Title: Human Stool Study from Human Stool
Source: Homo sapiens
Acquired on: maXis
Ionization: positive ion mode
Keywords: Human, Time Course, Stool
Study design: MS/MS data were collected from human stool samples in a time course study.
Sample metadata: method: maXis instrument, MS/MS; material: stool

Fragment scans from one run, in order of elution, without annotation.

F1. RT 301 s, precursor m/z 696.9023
- (111.0447,14%)
- (133.0874,100%)
- (137.0627,16%)
- (155.0725,18%)
- (166.0910,9%)
- (173.0783,9%)
- (177.1134,50%)
- (188.1055,9%)
- (199.1005,10%)
- (217.1051,18%)
- (221.1409,10%)
- (261.1331,24%)
- (283.1776,12%)
- (287.1501,15%)
- (305.1601,31%)
- (331.1746,10%)
- (349.1854,31%)
- (375.2039,9%)
- (393.2118,48%)
- (394.2158,10%)
- (419.2290,12%)
- (437.2398,44%)
- (438.2435,12%)
- (481.2642,44%)
- (525.2896,44%)
- (526.2970,9%)
- (547.2820,10%)
- (569.3181,16%)

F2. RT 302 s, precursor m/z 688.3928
- (111.0461,21%)
- (131.0705,20%)
- (133.0873,100%)
- (134.0935,19%)
- (144.0783,20%)
- (166.0928,21%)
- (177.1134,65%)
- (199.0977,21%)
- (217.1076,37%)
- (243.1233,22%)
- (261.1329,45%)
- (287.1498,21%)
- (305.1602,65%)
- (331.1741,19%)
- (349.1855,77%)
- (350.1899,19%)
- (393.2130,95%)
- (394.2141,21%)
- (437.2395,80%)
- (438.2403,33%)
- (481.2657,60%)
- (482.2706,29%)
- (521.2592,16%)
- (525.2891,79%)
- (547.2734,19%)
- (569.3151,25%)
- (609.3068,18%)
- (688.3839,19%)

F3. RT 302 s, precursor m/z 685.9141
- (111.0468,16%)
- (113.0622,9%)
- (133.0873,100%)
- (137.0625,9%)
- (155.0719,11%)
- (173.0800,14%)
- (175.0985,14%)
- (177.1133,37%)
- (195.1265,9%)
- (199.0985,12%)
- (217.1061,14%)
- (221.1413,10%)
- (239.1527,11%)
- (243.1245,14%)
- (261.1339,22%)
- (287.1524,11%)
- (305.1587,34%)
- (331.1766,10%)
- (347.1646,9%)
- (349.1843,32%)
- (393.2112,41%)
- (394.2150,11%)
- (415.2522,10%)
- (437.2406,52%)
- (481.2652,48%)
- (525.2927,36%)
- (526.2922,10%)
- (569.3215,15%)

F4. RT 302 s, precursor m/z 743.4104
- (131.0733,2%)
- (133.0870,13%)
- (137.0619,2%)
- (155.0708,2%)
- (175.0956,3%)
- (177.1133,4%)
- (199.0967,2%)
- (261.1355,3%)
- (287.1471,2%)
- (301.1271,2%)
- (305.1602,3%)
- (331.1692,2%)
- (349.1862,6%)
- (375.2074,3%)
- (393.2128,6%)
- (437.2375,6%)
- (438.2432,2%)
- (481.2653,7%)
- (482.2702,2%)
- (525.2895,6%)
- (526.2983,2%)
- (569.3145,5%)
- (570.3290,2%)
- (740.4012,19%)
- (740.9012,11%)
- (741.4007,10%)
- (741.9003,3%)
- (743.4106,100%)

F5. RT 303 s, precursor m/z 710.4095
- (111.0462,14%)
- (131.0736,11%)
- (133.0886,100%)
- (137.0607,25%)
- (155.0732,30%)
- (173.0802,11%)
- (175.0989,12%)
- (177.1143,47%)
- (199.0982,11%)
- (217.1055,35%)
- (239.1504,12%)
- (243.1252,20%)
- (261.1318,22%)
- (287.1553,14%)
- (305.1628,43%)
- (331.1788,16%)
- (349.1867,39%)
- (393.2152,33%)
- (394.2171,16%)
- (437.2407,44%)
- (438.2411,21%)
- (481.2666,43%)
- (482.2735,13%)
- (525.2938,28%)
- (526.3062,14%)
- (535.2945,11%)
- (569.3207,15%)
- (609.3132,13%)

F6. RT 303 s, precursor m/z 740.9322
- (111.0462,14%)
- (131.0725,16%)
- (133.0877,100%)
- (134.0920,15%)
- (137.0638,14%)
- (155.0722,21%)
- (175.0995,14%)
- (177.1145,67%)
- (181.0882,12%)
- (217.1080,12%)
- (221.1382,13%)
- (261.1316,21%)
- (283.1790,13%)
- (294.1174,13%)
- (305.1611,22%)
- (327.2071,14%)
- (331.1819,20%)
- (349.1894,30%)
- (375.2038,14%)
- (393.2145,31%)
- (437.2397,34%)
- (438.2460,13%)
- (481.2690,47%)
- (507.2791,12%)
- (525.2945,31%)
- (569.3192,31%)
- (570.3251,12%)
- (613.3476,16%)

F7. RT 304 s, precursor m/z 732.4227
- (131.0737,18%)
- (133.0891,100%)
- (155.0712,27%)
- (177.1152,67%)
- (199.1008,21%)
- (221.1415,25%)
- (261.1356,21%)
- (305.1625,49%)
- (331.1758,21%)
- (349.1849,43%)
- (375.2051,19%)
- (393.2156,36%)
- (394.2146,24%)
- (437.2442,54%)
- (438.2420,24%)
- (481.2654,51%)
- (525.2939,33%)
- (569.3196,22%)
- (570.3210,24%)
- (699.3877,21%)
- (699.8809,18%)
- (707.3748,20%)
- (707.8632,19%)
- (707.8749,19%)
- (708.3784,33%)
- (729.3966,21%)
- (730.3920,24%)
- (732.4186,19%)

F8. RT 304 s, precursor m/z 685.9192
- (111.0457,21%)
- (129.1060,21%)
- (132.0759,19%)
- (133.0889,97%)
- (134.0906,33%)
- (137.0600,20%)
- (155.0732,21%)
- (175.1008,24%)
- (177.1150,57%)
- (199.0988,19%)
- (217.1082,22%)
- (243.1252,22%)
- (261.1342,49%)
- (262.1360,23%)
- (283.1795,26%)
- (287.1525,37%)
- (305.1618,51%)
- (349.1878,64%)
- (393.2138,100%)
- (437.2383,68%)
- (481.2654,76%)
- (482.2746,21%)
- (525.2961,50%)
- (565.2992,19%)
- (569.3183,32%)
- (570.3265,19%)
- (591.3087,21%)
- (613.3525,30%)

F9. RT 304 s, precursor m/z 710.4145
- (99.0470,10%)
- (131.0718,18%)
- (133.0889,100%)
- (155.0745,19%)
- (177.1152,46%)
- (199.0987,17%)
- (217.1093,24%)
- (221.1425,11%)
- (243.1271,15%)
- (261.1348,36%)
- (287.1520,23%)
- (305.1632,41%)
- (331.1825,15%)
- (349.1882,49%)
- (375.2065,11%)
- (393.2167,45%)
- (394.2215,16%)
- (437.2426,62%)
- (438.2474,18%)
- (481.2693,58%)
- (482.2747,15%)
- (507.2879,13%)
- (525.2986,53%)
- (526.3033,12%)
- (547.2781,11%)
- (569.3234,29%)
- (613.3509,14%)
- (698.3813,11%)

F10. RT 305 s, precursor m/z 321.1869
- (108.0836,80%)
- (109.0877,9%)
- (122.0983,6%)
- (126.0941,17%)
- (127.0975,3%)
- (134.0985,5%)
- (136.0786,74%)
- (137.0822,8%)
- (150.0945,100%)
- (151.0973,9%)
- (168.1053,63%)
- (169.1070,11%)
- (178.0902,40%)
- (179.0938,5%)
- (196.1006,22%)
- (233.1696,8%)
- (261.1658,7%)
- (275.1794,12%)
- (276.1826,4%)
- (303.1762,4%)

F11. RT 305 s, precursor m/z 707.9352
- (111.0470,24%)
- (120.0831,10%)
- (131.0719,11%)
- (133.0890,100%)
- (137.0623,16%)
- (155.0736,21%)
- (157.0892,10%)
- (177.1152,42%)
- (195.1259,12%)
- (199.0985,19%)
- (217.1073,21%)
- (221.1393,13%)
- (239.1545,17%)
- (243.1292,18%)
- (261.1340,25%)
- (283.1810,19%)
- (287.1548,15%)
- (305.1631,38%)
- (327.2086,12%)
- (331.1772,10%)
- (349.1887,33%)
- (393.2168,51%)
- (437.2405,48%)
- (438.2455,11%)
- (481.2707,48%)
- (525.2960,41%)
- (569.3261,23%)
- (570.3221,10%)

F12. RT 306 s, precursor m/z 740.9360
- (133.0886,100%)
- (155.0730,19%)
- (175.1004,14%)
- (177.1143,59%)
- (199.0990,12%)
- (217.1091,14%)
- (239.1499,11%)
- (243.1233,11%)
- (261.1349,19%)
- (287.1534,16%)
- (305.1622,29%)
- (331.1789,15%)
- (349.1886,29%)
- (375.2043,17%)
- (393.2163,27%)
- (394.2211,10%)
- (419.2323,12%)
- (437.2449,44%)
- (438.2455,15%)
- (481.2672,28%)
- (482.2668,11%)
- (507.2901,10%)
- (525.2941,40%)
- (526.3046,14%)
- (569.3245,20%)
- (570.3312,11%)
- (613.3466,16%)
- (697.3704,11%)

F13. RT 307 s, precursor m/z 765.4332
- (130.0688,3%)
- (133.0884,31%)
- (155.0722,4%)
- (156.0777,4%)
- (177.1151,20%)
- (178.1207,3%)
- (243.1264,5%)
- (261.1350,3%)
- (283.1830,4%)
- (287.1562,6%)
- (305.1612,5%)
- (327.2047,3%)
- (349.1901,8%)
- (393.2190,8%)
- (419.2319,3%)
- (437.2442,9%)
- (438.2469,4%)
- (463.2625,3%)
- (481.2688,8%)
- (482.2779,3%)
- (525.2986,6%)
- (526.3041,5%)
- (569.3235,3%)
- (613.3543,4%)
- (762.4188,15%)
- (762.9258,11%)
- (763.4161,9%)
- (765.4305,100%)

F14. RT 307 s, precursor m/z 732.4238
- (111.0459,15%)
- (133.0888,97%)
- (134.0936,17%)
- (137.0618,14%)
- (144.0801,16%)
- (166.0938,21%)
- (175.1005,13%)
- (177.1146,100%)
- (199.0974,19%)
- (217.1082,44%)
- (243.1255,23%)
- (261.1347,24%)
- (283.1775,17%)
- (287.1536,14%)
- (305.1608,37%)
- (331.1802,13%)
- (349.1875,40%)
- (393.2162,43%)
- (394.2161,12%)
- (419.2309,19%)
- (437.2443,42%)
- (438.2482,13%)
- (481.2709,64%)
- (482.2709,14%)
- (525.2959,40%)
- (526.2982,21%)
- (565.2927,14%)
- (569.3218,41%)

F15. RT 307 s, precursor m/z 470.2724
- (120.0832,6%)
- (129.1005,3%)
- (133.0875,3%)
- (137.0658,3%)
- (145.0182,3%)
- (147.0431,3%)
- (166.0892,13%)
- (167.0925,3%)
- (178.0883,4%)
- (194.0860,5%)
- (199.1818,11%)
- (212.1324,3%)
- (227.1799,6%)
- (245.1867,4%)
- (271.1431,3%)
- (285.1631,7%)
- (286.1637,3%)
- (305.1624,4%)
- (327.0906,3%)
- (328.1602,3%)
- (344.1774,12%)
- (345.1859,100%)
- (346.1862,20%)
- (347.1898,5%)
- (348.1797,3%)
- (349.1875,4%)
- (431.1879,3%)
- (470.2716,43%)

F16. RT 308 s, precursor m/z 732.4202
- (133.0878,100%)
- (137.0602,18%)
- (144.0780,14%)
- (155.0714,17%)
- (173.0804,19%)
- (175.0962,19%)
- (177.1138,43%)
- (217.1041,19%)
- (243.1223,14%)
- (244.1293,30%)
- (261.1345,20%)
- (261.1603,21%)
- (283.1807,18%)
- (287.1492,20%)
- (305.1603,33%)
- (331.1747,16%)
- (349.1862,33%)
- (375.2033,15%)
- (393.2110,48%)
- (437.2369,68%)
- (438.2426,25%)
- (479.2419,14%)
- (481.2650,70%)
- (482.2699,17%)
- (525.2937,67%)
- (526.2899,16%)
- (569.3164,42%)
- (613.3439,17%)

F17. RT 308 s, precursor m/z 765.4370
- (133.0875,29%)
- (137.0621,3%)
- (155.0726,6%)
- (157.0871,3%)
- (175.0998,4%)
- (177.1133,20%)
- (199.0978,3%)
- (221.1403,4%)
- (243.1272,3%)
- (244.1274,3%)
- (265.1661,4%)
- (305.1588,5%)
- (331.1795,5%)
- (349.1859,5%)
- (375.2012,3%)
- (393.2151,6%)
- (419.2274,3%)
- (437.2413,4%)
- (459.2813,3%)
- (463.2553,3%)
- (481.2676,10%)
- (507.2831,3%)
- (525.2885,7%)
- (762.4134,13%)
- (762.9166,10%)
- (763.4189,8%)
- (763.9224,3%)
- (765.4265,100%)

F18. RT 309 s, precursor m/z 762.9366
- (111.0444,15%)
- (133.0864,100%)
- (134.0880,20%)
- (137.0605,12%)
- (144.0788,15%)
- (155.0710,17%)
- (177.1122,69%)
- (199.0958,22%)
- (217.1062,14%)
- (221.1368,15%)
- (243.1227,13%)
- (261.1281,21%)
- (287.1460,17%)
- (305.1574,38%)
- (331.1776,12%)
- (349.1833,30%)
- (350.1930,12%)
- (375.2021,15%)
- (393.2091,42%)
- (419.2306,14%)
- (437.2362,46%)
- (481.2615,43%)
- (482.2648,16%)
- (525.2862,36%)
- (526.2911,18%)
- (569.3116,23%)
- (613.3389,18%)
- (741.3937,12%)

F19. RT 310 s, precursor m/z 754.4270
- (131.0699,17%)
- (133.0862,100%)
- (137.0595,14%)
- (155.0704,36%)
- (175.0967,13%)
- (177.1123,62%)
- (217.1056,24%)
- (221.1380,14%)
- (239.1433,14%)
- (261.1312,15%)
- (287.1463,21%)
- (305.1003,13%)
- (305.1585,21%)
- (331.1769,26%)
- (349.1821,27%)
- (375.1989,18%)
- (393.2100,44%)
- (394.2085,13%)
- (419.2266,15%)
- (434.2642,18%)
- (437.2376,47%)
- (481.2628,66%)
- (482.2660,19%)
- (525.2875,35%)
- (526.2864,18%)
- (569.3216,19%)
- (613.3400,19%)
- (751.3890,13%)

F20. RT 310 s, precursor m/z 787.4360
- (133.0866,25%)
- (137.0603,4%)
- (155.0693,6%)
- (175.0959,3%)
- (177.1126,16%)
- (217.1048,3%)
- (221.1385,3%)
- (239.1474,4%)
- (265.1646,4%)
- (287.1483,6%)
- (327.2020,5%)
- (331.1760,4%)
- (349.1913,4%)
- (371.2242,3%)
- (393.2090,6%)
- (437.2343,6%)
- (463.2533,3%)
- (464.2542,3%)
- (481.2663,4%)
- (508.2863,3%)
- (525.2869,4%)
- (613.3414,4%)
- (729.8608,3%)
- (784.4231,7%)
- (784.9232,16%)
- (785.4218,9%)
- (785.9193,5%)
- (787.4327,100%)

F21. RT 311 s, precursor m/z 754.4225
- (111.0442,18%)
- (113.0597,13%)
- (133.0864,100%)
- (134.0874,16%)
- (137.0571,17%)
- (175.0928,15%)
- (177.1108,84%)
- (199.0937,18%)
- (217.1030,14%)
- (229.1524,14%)
- (261.1290,36%)
- (287.1452,25%)
- (305.1551,41%)
- (331.1714,21%)
- (349.1815,38%)
- (375.1959,14%)
- (393.2077,47%)
- (394.2167,15%)
- (437.2334,73%)
- (438.2377,14%)
- (481.2604,69%)
- (482.2615,25%)
- (525.2847,60%)
- (527.2869,13%)
- (569.3083,39%)
- (570.3204,28%)
- (613.3379,27%)
- (614.3387,14%)

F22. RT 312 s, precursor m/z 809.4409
- (133.0856,15%)
- (136.0761,3%)
- (137.0598,5%)
- (177.1109,15%)
- (187.1030,3%)
- (287.1523,6%)
- (305.1559,7%)
- (327.1986,4%)
- (349.1815,6%)
- (350.1887,3%)
- (375.1888,4%)
- (393.2134,7%)
- (394.2086,4%)
- (437.2316,13%)
- (463.2469,3%)
- (481.2708,7%)
- (482.2643,5%)
- (525.2894,11%)
- (526.2947,4%)
- (569.3086,5%)
- (613.3377,3%)
- (751.3945,4%)
- (751.8605,3%)
- (806.4329,9%)
- (806.9279,10%)
- (807.4241,6%)
- (807.9391,3%)
- (809.4402,100%)

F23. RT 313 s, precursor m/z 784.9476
- (111.0434,20%)
- (131.0691,28%)
- (133.0861,100%)
- (137.0585,20%)
- (166.0899,23%)
- (175.0962,21%)
- (177.1109,97%)
- (199.0945,15%)
- (217.1055,40%)
- (221.1381,16%)
- (225.1132,19%)
- (243.1201,21%)
- (261.1326,22%)
- (262.1313,15%)
- (283.1720,17%)
- (287.1507,20%)
- (305.1561,31%)
- (349.1830,32%)
- (350.1895,20%)
- (393.2101,35%)
- (419.2251,19%)
- (437.2301,57%)
- (481.2623,89%)
- (525.2855,75%)
- (526.2922,22%)
- (569.3093,34%)
- (570.3127,16%)
- (613.3452,24%)

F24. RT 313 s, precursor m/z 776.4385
- (113.0599,12%)
- (133.0860,100%)
- (137.0567,13%)
- (144.0771,14%)
- (155.0685,22%)
- (177.1131,47%)
- (199.0979,16%)
- (217.1055,18%)
- (243.1213,16%)
- (261.1316,17%)
- (287.1473,19%)
- (305.1562,34%)
- (331.1779,14%)
- (349.1817,29%)
- (375.2013,13%)
- (393.2068,35%)
- (394.2058,14%)
- (415.2610,12%)
- (419.2236,15%)
- (437.2320,32%)
- (477.2351,13%)
- (481.2594,40%)
- (482.2640,13%)
- (525.2864,56%)
- (569.3142,28%)
- (613.3391,18%)
- (657.3561,16%)
- (774.4048,12%)

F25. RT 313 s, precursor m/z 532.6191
- (113.0560,21%)
- (126.0895,19%)
- (133.0860,37%)
- (177.1131,27%)
- (196.0895,17%)
- (233.0685,24%)
- (249.0400,29%)
- (261.1314,28%)
- (277.0948,20%)
- (301.1544,17%)
- (305.1584,23%)
- (321.1133,20%)
- (331.1779,26%)
- (337.0884,17%)
- (349.1810,42%)
- (381.1163,23%)
- (393.2102,44%)
- (409.1746,32%)
- (437.2336,52%)
- (438.2439,21%)
- (481.2600,84%)
- (482.2677,22%)
- (507.2670,18%)
- (525.2887,56%)
- (526.2858,23%)
- (530.6121,71%)
- (530.9437,78%)
- (532.6112,100%)

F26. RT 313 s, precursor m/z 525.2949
- (111.0445,32%)
- (120.0837,18%)
- (133.0854,100%)
- (137.0583,30%)
- (155.0723,15%)
- (157.0894,14%)
- (166.0864,16%)
- (177.1118,31%)
- (217.1079,19%)
- (233.0666,23%)
- (243.1209,20%)
- (251.0753,18%)
- (259.0868,14%)
- (262.1308,17%)
- (263.1401,15%)
- (277.0918,14%)
- (305.1555,33%)
- (306.1573,17%)
- (322.0532,14%)
- (349.1838,36%)
- (375.2006,15%)
- (393.2091,45%)
- (437.2321,67%)
- (438.2356,23%)
- (453.1985,15%)
- (481.2589,78%)
- (482.2568,17%)
- (503.2465,15%)

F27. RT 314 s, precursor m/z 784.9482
- (111.0442,18%)
- (113.0580,12%)
- (131.0699,14%)
- (133.0865,100%)
- (144.0775,11%)
- (155.0700,14%)
- (175.0969,12%)
- (177.1120,53%)
- (221.1350,12%)
- (239.1494,12%)
- (243.1230,13%)
- (261.1317,19%)
- (283.1706,12%)
- (287.1472,14%)
- (305.1595,18%)
- (331.1749,14%)
- (349.1839,24%)
- (393.2100,20%)
- (419.2230,13%)
- (437.2339,33%)
- (438.2368,10%)
- (463.2525,13%)
- (481.2601,31%)
- (482.2658,13%)
- (525.2864,44%)
- (569.3096,30%)
- (613.3366,15%)
- (657.3654,17%)

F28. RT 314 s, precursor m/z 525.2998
- (102.0697,29%)
- (111.0436,46%)
- (124.0823,21%)
- (133.0871,100%)
- (137.0604,32%)
- (155.0692,33%)
- (159.0930,17%)
- (173.0787,24%)
- (177.1144,44%)
- (178.1184,13%)
- (199.0966,20%)
- (206.0826,16%)
- (217.1042,16%)
- (217.1350,15%)
- (221.1338,27%)
- (229.1549,26%)
- (233.0717,16%)
- (246.1535,14%)
- (251.0801,14%)
- (261.1289,16%)
- (287.1492,18%)
- (305.1578,15%)
- (349.1806,16%)
- (393.2082,35%)
- (425.1458,13%)
- (437.2361,36%)
- (481.2617,55%)
- (522.2723,13%)

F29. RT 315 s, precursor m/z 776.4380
- (113.0586,13%)
- (133.0857,100%)
- (134.0889,13%)
- (155.0691,14%)
- (157.0861,12%)
- (166.0889,16%)
- (177.1134,32%)
- (229.1471,12%)
- (243.1220,14%)
- (261.1281,12%)
- (305.1565,20%)
- (309.1948,10%)
- (331.1690,14%)
- (349.1818,31%)
- (375.2012,10%)
- (393.2097,40%)
- (437.2368,41%)
- (438.2362,15%)
- (481.2603,37%)
- (482.2687,20%)
- (525.2906,38%)
- (526.2791,12%)
- (569.3105,31%)
- (570.3195,20%)
- (613.3405,19%)
- (614.3502,17%)
- (725.3936,10%)
- (751.8826,10%)

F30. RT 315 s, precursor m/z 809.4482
- (133.0862,13%)
- (134.0892,3%)
- (144.0772,2%)
- (155.0723,2%)
- (173.0787,2%)
- (175.0992,3%)
- (177.1119,10%)
- (199.0919,2%)
- (221.1357,2%)
- (239.1489,2%)
- (261.1326,2%)
- (287.1481,2%)
- (305.1606,2%)
- (306.1602,2%)
- (349.1819,3%)
- (393.2124,3%)
- (419.2223,2%)
- (437.2339,5%)
- (481.2616,4%)
- (482.2652,2%)
- (525.2918,5%)
- (569.3127,4%)
- (613.3333,3%)
- (806.4307,8%)
- (806.9330,12%)
- (807.4413,6%)
- (807.9404,2%)
- (809.4419,100%)

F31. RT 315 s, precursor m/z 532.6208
- (109.0649,16%)
- (111.0417,17%)
- (113.0573,17%)
- (133.0857,69%)
- (137.0584,16%)
- (155.0702,15%)
- (177.1126,29%)
- (210.1133,18%)
- (217.1024,25%)
- (233.0709,22%)
- (261.1296,35%)
- (287.1458,17%)
- (291.1669,15%)
- (293.0656,16%)
- (305.1549,30%)
- (349.1838,68%)
- (391.1888,22%)
- (393.2084,51%)
- (394.2131,20%)
- (437.2342,53%)
- (438.2354,18%)
- (481.2625,60%)
- (482.2616,26%)
- (525.2863,100%)
- (526.2870,26%)
- (530.6090,35%)
- (530.9432,28%)
- (532.6146,33%)

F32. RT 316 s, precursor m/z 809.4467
- (133.0857,20%)
- (155.0686,2%)
- (175.0968,3%)
- (177.1119,10%)
- (221.1418,4%)
- (261.1291,2%)
- (287.1488,2%)
- (305.1538,7%)
- (331.1715,5%)
- (349.1816,4%)
- (350.1818,2%)
- (371.2278,2%)
- (375.1979,3%)
- (393.2083,6%)
- (437.2327,6%)
- (438.2362,2%)
- (481.2622,7%)
- (507.2765,2%)
- (525.2901,4%)
- (526.2899,3%)
- (569.3067,7%)
- (613.3441,6%)
- (614.3373,2%)
- (806.4351,12%)
- (806.9385,12%)
- (807.4376,8%)
- (807.9345,3%)
- (809.4413,100%)

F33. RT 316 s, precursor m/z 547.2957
- (99.0490,15%)
- (133.0855,89%)
- (144.0760,15%)
- (155.0694,16%)
- (173.0781,19%)
- (177.1162,15%)
- (180.1015,15%)
- (233.0701,41%)
- (251.0826,16%)
- (261.1312,19%)
- (277.0962,34%)
- (305.1567,45%)
- (331.1756,17%)
- (349.1842,37%)
- (350.1774,16%)
- (381.1188,22%)
- (393.2108,58%)
- (394.2182,18%)
- (437.2334,91%)
- (438.2503,23%)
- (481.2570,81%)
- (482.2686,24%)
- (523.2706,18%)
- (525.2881,95%)
- (526.2924,19%)
- (545.2916,80%)
- (545.6141,50%)
- (547.2935,100%)

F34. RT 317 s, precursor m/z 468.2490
- (108.0816,32%)
- (120.0833,34%)
- (150.0910,18%)
- (167.0936,18%)
- (168.1008,72%)
- (193.0977,21%)
- (194.1047,64%)
- (195.1079,44%)
- (206.1053,23%)
- (216.0902,21%)
- (242.1094,18%)
- (244.1219,44%)
- (256.1224,40%)
- (258.1410,52%)
- (268.1212,36%)
- (286.1327,43%)
- (287.1387,19%)
- (297.1572,61%)
- (303.1668,21%)
- (325.1518,88%)
- (326.1570,18%)
- (343.1633,100%)
- (362.1315,20%)
- (364.1107,61%)
- (408.1402,44%)
- (409.1442,21%)
- (432.1360,32%)
- (468.2448,77%)

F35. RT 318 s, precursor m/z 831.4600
- (111.0460,3%)
- (133.0868,21%)
- (136.0763,2%)
- (137.0580,2%)
- (144.0784,2%)
- (155.0702,2%)
- (175.0937,2%)
- (177.1123,6%)
- (217.1060,3%)
- (287.1486,2%)
- (303.1795,2%)
- (305.1601,3%)
- (331.1740,2%)
- (349.1829,3%)
- (371.1678,3%)
- (393.2065,5%)
- (436.2312,2%)
- (437.2362,4%)
- (438.2411,3%)
- (481.2626,6%)
- (525.2914,6%)
- (569.3148,4%)
- (613.3359,5%)
- (828.4439,8%)
- (828.9476,6%)
- (829.4668,4%)
- (829.9427,3%)
- (831.4560,100%)

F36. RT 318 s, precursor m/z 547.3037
- (111.0460,26%)
- (113.0601,20%)
- (132.0826,21%)
- (133.0860,61%)
- (134.0861,21%)
- (137.0595,18%)
- (144.0767,23%)
- (155.0709,20%)
- (177.1125,49%)
- (199.0918,20%)
- (217.1011,34%)
- (221.1398,19%)
- (233.0676,28%)
- (243.1208,17%)
- (261.1297,18%)
- (305.1563,48%)
- (341.1511,19%)
- (349.1851,55%)
- (350.1768,19%)
- (393.2100,47%)
- (437.2366,55%)
- (481.2629,100%)
- (482.2657,18%)
- (483.2728,19%)
- (525.2866,95%)
- (526.2967,18%)
- (545.2722,42%)
- (545.6168,36%)

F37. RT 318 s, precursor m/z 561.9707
- (120.0819,25%)
- (133.0643,15%)
- (133.0864,65%)
- (173.0812,15%)
- (177.1137,31%)
- (215.1387,15%)
- (229.1533,13%)
- (233.0717,15%)
- (233.1208,13%)
- (243.1198,13%)
- (251.0806,25%)
- (256.1193,15%)
- (261.1269,21%)
- (263.1406,15%)
- (305.1575,36%)
- (349.1814,26%)
- (393.2106,63%)
- (437.2343,44%)
- (438.2385,25%)
- (481.2606,30%)
- (482.2705,23%)
- (525.2845,65%)
- (526.2943,21%)
- (559.9624,65%)
- (560.2960,49%)
- (560.3927,66%)
- (561.9672,100%)

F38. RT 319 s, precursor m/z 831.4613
- (99.0431,3%)
- (131.0696,3%)
- (133.0861,17%)
- (137.0621,4%)
- (155.0670,4%)
- (177.1124,15%)
- (178.1174,3%)
- (217.1078,3%)
- (221.1365,4%)
- (283.1701,3%)
- (349.1812,6%)
- (375.2042,3%)
- (393.2108,4%)
- (437.2394,5%)
- (481.2651,6%)
- (482.2675,3%)
- (525.2922,7%)
- (569.3137,8%)
- (570.3122,3%)
- (573.2827,3%)
- (613.3407,4%)
- (657.3638,3%)
- (697.3553,3%)
- (701.3956,4%)
- (828.4572,11%)
- (828.9482,6%)
- (829.4451,6%)
- (831.4592,100%)

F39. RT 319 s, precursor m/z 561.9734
- (113.0601,17%)
- (120.0797,34%)
- (133.0870,94%)
- (155.0699,21%)
- (159.0945,22%)
- (166.0896,29%)
- (177.1112,29%)
- (180.1126,18%)
- (217.1088,31%)
- (229.1586,26%)
- (233.0704,24%)
- (233.1273,21%)
- (245.1280,21%)
- (251.0842,21%)
- (261.1309,41%)
- (287.1539,20%)
- (305.1563,27%)
- (321.1233,22%)
- (331.1638,22%)
- (349.1826,41%)
- (393.2109,43%)
- (437.2366,65%)
- (481.2639,100%)
- (525.2889,46%)
- (559.9646,39%)
- (560.2916,47%)
- (560.3928,41%)
- (561.9700,54%)

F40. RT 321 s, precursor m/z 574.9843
- (111.0474,18%)
- (129.0515,18%)
- (133.0880,68%)
- (144.0766,19%)
- (155.0779,21%)
- (155.0936,21%)
- (177.1110,77%)
- (210.1171,19%)
- (215.0945,23%)
- (221.1419,18%)
- (233.0658,24%)
- (251.0798,22%)
- (261.1321,28%)
- (262.1345,21%)
- (277.0957,22%)
- (287.1346,25%)
- (305.1558,44%)
- (349.1829,44%)
- (350.1876,23%)
- (393.2098,69%)
- (437.2368,67%)
- (438.2389,22%)
- (479.2369,19%)
- (481.2569,88%)
- (482.2714,34%)
- (525.2855,100%)
- (526.2929,28%)
- (569.3184,80%)

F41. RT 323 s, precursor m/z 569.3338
- (91.0510,14%)
- (111.0473,13%)
- (120.0827,17%)
- (126.0882,13%)
- (131.0703,12%)
- (133.0865,100%)
- (134.0925,14%)
- (135.0741,13%)
- (137.0582,21%)
- (155.0722,21%)
- (175.0983,15%)
- (177.1124,46%)
- (181.0863,15%)
- (195.1226,14%)
- (229.1570,20%)
- (239.1464,13%)
- (243.1197,16%)
- (283.1761,14%)
- (305.1577,12%)
- (327.2019,16%)
- (375.1954,12%)
- (393.2020,12%)
- (437.2457,21%)
- (481.2636,38%)
- (482.2577,12%)
- (507.2608,12%)
- (525.2906,26%)
- (567.3575,22%)

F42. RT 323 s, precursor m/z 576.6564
- (110.0716,25%)
- (111.0440,53%)
- (120.0839,24%)
- (131.0723,21%)
- (133.0865,100%)
- (147.0415,21%)
- (155.0719,22%)
- (155.1022,25%)
- (166.0875,23%)
- (177.1145,34%)
- (233.0716,23%)
- (253.1201,22%)
- (261.1357,40%)
- (273.1189,23%)
- (349.1846,36%)
- (393.2102,54%)
- (394.2234,22%)
- (419.2311,21%)
- (437.2341,72%)
- (481.2653,65%)
- (490.1838,22%)
- (524.2838,21%)
- (525.2874,60%)
- (526.2971,32%)
- (569.3147,51%)
- (570.3222,23%)
- (574.6379,30%)
- (574.9750,34%)

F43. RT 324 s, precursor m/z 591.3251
- (166.0874,5%)
- (343.1678,7%)
- (344.1751,16%)
- (345.1844,63%)
- (470.2703,100%)

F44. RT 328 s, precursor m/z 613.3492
- (113.0653,26%)
- (120.0829,27%)
- (131.0696,25%)
- (133.0873,100%)
- (135.0701,27%)
- (177.1134,43%)
- (180.1039,32%)
- (202.0822,51%)
- (215.1450,24%)
- (229.1562,27%)
- (283.1154,27%)
- (287.1447,24%)
- (315.1651,28%)
- (327.1661,33%)
- (367.1626,27%)
- (376.2032,24%)
- (393.2072,26%)
- (437.2354,42%)
- (468.2470,39%)
- (470.2640,35%)
- (481.2643,36%)
- (488.2399,30%)
- (492.2467,77%)
- (525.2831,39%)
- (527.3174,27%)
- (569.3164,41%)
- (595.3489,44%)
- (611.3522,23%)

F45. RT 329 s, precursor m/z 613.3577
- (99.0453,18%)
- (120.0836,25%)
- (133.0872,100%)
- (137.0601,29%)
- (167.0944,18%)
- (177.1091,23%)
- (180.1047,20%)
- (202.0821,45%)
- (267.1379,16%)
- (301.1453,20%)
- (303.1650,16%)
- (315.1667,20%)
- (325.1533,20%)
- (327.1697,28%)
- (345.1727,17%)
- (367.1630,19%)
- (393.2061,26%)
- (401.1426,16%)
- (437.2391,22%)
- (468.2430,28%)
- (469.2607,18%)
- (481.2632,30%)
- (492.2441,52%)
- (508.2169,27%)
- (525.2856,27%)
- (569.3157,24%)
- (595.3430,15%)
- (611.3231,31%)

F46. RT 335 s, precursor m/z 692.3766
- (129.0996,22%)
- (159.0920,24%)
- (160.0965,18%)
- (177.1108,36%)
- (185.0879,24%)
- (187.1139,21%)
- (201.1243,65%)
- (201.1677,18%)
- (215.1397,34%)
- (218.0867,18%)
- (233.1627,28%)
- (263.1408,100%)
- (281.1140,20%)
- (314.2076,36%)
- (315.1402,44%)
- (316.1454,20%)
- (340.2009,21%)
- (358.1556,20%)
- (379.1564,19%)
- (396.1087,18%)
- (428.2374,25%)
- (456.1414,22%)
- (481.1294,18%)
- (486.2501,36%)
- (569.3019,20%)
- (615.0086,18%)
- (634.2788,25%)
- (677.1722,18%)

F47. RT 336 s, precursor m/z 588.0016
- (173.1279,3%)
- (299.1757,100%)
- (300.1808,13%)
- (422.2436,3%)
- (423.2504,8%)
- (466.2308,8%)
- (467.2411,5%)

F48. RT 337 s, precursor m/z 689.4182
- (104.1137,22%)
- (133.0860,33%)
- (134.0968,28%)
- (138.1295,26%)
- (166.0838,26%)
- (173.1273,49%)
- (178.1171,22%)
- (201.1215,100%)
- (202.1260,23%)
- (211.1410,25%)
- (212.1019,24%)
- (213.1643,24%)
- (226.1123,29%)
- (229.1544,40%)
- (241.0872,22%)
- (251.0775,27%)
- (263.1397,65%)
- (274.1091,22%)
- (314.2081,35%)
- (350.1338,22%)
- (375.1799,25%)
- (376.2139,30%)
- (394.1923,28%)
- (442.2246,23%)
- (467.1903,29%)
- (467.2184,26%)
- (538.2733,25%)
- (627.2250,23%)

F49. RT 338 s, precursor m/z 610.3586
- (133.0883,20%)
- (167.0950,18%)
- (168.1021,34%)
- (173.0920,17%)
- (182.0822,29%)
- (194.0845,50%)
- (237.1254,22%)
- (265.1131,25%)
- (266.1143,19%)
- (267.1238,23%)
- (301.1603,20%)
- (303.1695,53%)
- (316.1373,20%)
- (317.1500,21%)
- (406.2042,19%)
- (434.4284,16%)
- (466.2359,20%)
- (468.2511,29%)
- (474.3492,19%)
- (484.2420,19%)
- (485.2558,19%)
- (485.2870,27%)
- (512.2762,17%)
- (549.5153,17%)
- (594.3207,19%)
- (608.2700,21%)
- (608.3063,21%)
- (610.3575,100%)

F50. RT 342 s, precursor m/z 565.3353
- (110.0728,15%)
- (166.0901,20%)
- (177.1105,15%)
- (191.1189,11%)
- (206.0835,15%)
- (229.1552,17%)
- (255.1487,24%)
- (256.1136,13%)
- (287.1760,15%)
- (298.1500,13%)
- (299.1735,19%)
- (303.1729,12%)
- (315.1724,100%)
- (316.1724,32%)
- (343.1585,13%)
- (409.2329,12%)
- (412.2594,23%)
- (422.2435,89%)
- (423.2497,55%)
- (424.2546,27%)
- (440.2547,19%)
- (441.2569,29%)
- (442.2757,13%)
- (443.0843,12%)
- (505.2816,13%)
- (547.3325,29%)
- (548.3323,18%)
- (563.3459,21%)

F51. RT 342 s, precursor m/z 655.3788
- (120.0810,57%)
- (133.0594,52%)
- (157.1394,56%)
- (166.0875,53%)
- (181.1034,77%)
- (196.0990,53%)
- (199.1809,89%)
- (215.1313,60%)
- (217.1176,98%)
- (227.1852,98%)
- (229.1553,63%)
- (245.1287,69%)
- (267.1475,52%)
- (291.1671,53%)
- (293.1865,61%)
- (301.1520,71%)
- (303.1719,69%)
- (312.1826,52%)
- (343.1707,51%)
- (344.1961,100%)
- (349.1844,58%)
- (362.2125,96%)
- (374.1669,52%)
- (466.2331,53%)
- (514.2653,60%)
- (530.2898,52%)
- (640.3148,69%)
- (655.3883,66%)
